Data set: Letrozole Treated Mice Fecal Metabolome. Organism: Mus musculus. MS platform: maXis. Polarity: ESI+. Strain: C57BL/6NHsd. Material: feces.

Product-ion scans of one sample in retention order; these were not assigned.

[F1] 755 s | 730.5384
    99.0768;29%
    115.0711;51%
    117.0863;100%
    157.1179;64%
    175.1306;88%
    215.1590;39%
    226.9490;49%
    233.1715;69%
    291.2124;31%
    389.2523;32%
    447.2943;29%
    563.3762;37%
    593.3777;35%
    709.4805;35%

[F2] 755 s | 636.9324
    115.0730;22%
    158.9609;19%
    175.1333;19%
    226.9471;100%
    233.1678;12%
    298.9735;10%
    305.1555;11%
    337.1012;13%
    362.9319;20%
    365.1324;26%
    373.2309;12%
    430.9133;12%
    479.2944;11%
    584.3812;10%

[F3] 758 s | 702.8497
    117.0868;13%
    175.1301;52%
    215.1617;11%
    226.9518;29%
    233.1694;22%
    294.9396;11%
    337.1002;9%
    351.2209;12%
    362.9222;26%
    365.1332;100%
    430.9159;21%
    549.3586;10%
    621.4194;17%
    679.4442;13%

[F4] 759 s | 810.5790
    99.0757;26%
    117.0871;65%
    157.1191;60%
    159.1347;37%
    166.1244;23%
    175.1293;100%
    186.1217;21%
    194.1178;21%
    215.1573;30%
    226.9507;24%
    233.1708;48%
    291.2130;22%
    311.2968;28%
    433.2786;23%

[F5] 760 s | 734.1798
    117.0858;55%
    157.1171;73%
    175.1290;100%
    186.1228;42%
    215.1417;40%
    226.9517;35%
    233.1730;54%
    273.1922;25%
    291.2137;50%
    362.9266;27%
    535.3422;32%
    621.4215;25%
    651.4247;32%
    709.4695;27%

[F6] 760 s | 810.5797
    115.0703;23%
    117.0885;35%
    157.1193;35%
    159.1338;15%
    175.1298;100%
    215.1645;16%
    233.1712;37%
    265.2439;15%
    291.2172;15%
    313.1975;15%
    447.2879;16%
    477.3044;14%
    625.8884;14%
    732.5482;14%

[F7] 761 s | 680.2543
    115.0711;3%
    117.0877;3%
    233.1723;2%
    337.1025;37%
    338.1057;9%
    365.1348;100%
    366.1387;21%
    367.1407;3%
    621.4214;2%

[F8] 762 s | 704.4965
    117.0883;6%
    157.1192;10%
    175.1316;4%
    226.9496;13%
    233.1725;8%
    273.1823;3%
    362.9265;4%
    365.1343;100%
    366.1405;11%
    430.9119;6%
    447.2894;5%
    467.3133;4%
    495.8311;4%
    701.4873;4%

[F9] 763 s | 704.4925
    117.0891;5%
    175.1298;13%
    186.1211;8%
    226.9460;13%
    233.1699;8%
    362.9211;9%
    365.1331;100%
    366.1387;8%
    389.2507;4%
    430.9058;8%
    447.2877;4%
    563.3787;5%
    621.4164;5%
    701.8177;5%

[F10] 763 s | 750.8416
    117.0887;55%
    157.1213;33%
    175.1296;79%
    176.1357;35%
    233.1719;80%
    273.1761;37%
    389.2495;38%
    405.2447;33%
    447.2875;42%
    563.3715;31%
    637.4200;32%
    679.4623;32%
    737.4976;44%
    750.8391;100%

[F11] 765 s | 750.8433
    115.0710;43%
    117.0859;52%
    157.1172;35%
    175.1295;100%
    215.1500;36%
    233.1769;36%
    234.1762;36%
    244.1649;43%
    389.2497;47%
    505.3400;55%
    621.4127;41%
    679.4385;32%
    737.5024;59%
    750.8397;80%

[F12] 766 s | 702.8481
    117.0883;33%
    157.1183;17%
    175.1285;44%
    186.1219;13%
    226.9490;51%
    233.1727;30%
    255.1546;16%
    362.9238;14%
    365.1323;100%
    389.2460;18%
    390.2474;20%
    430.9139;25%
    564.3925;14%
    679.4520;17%
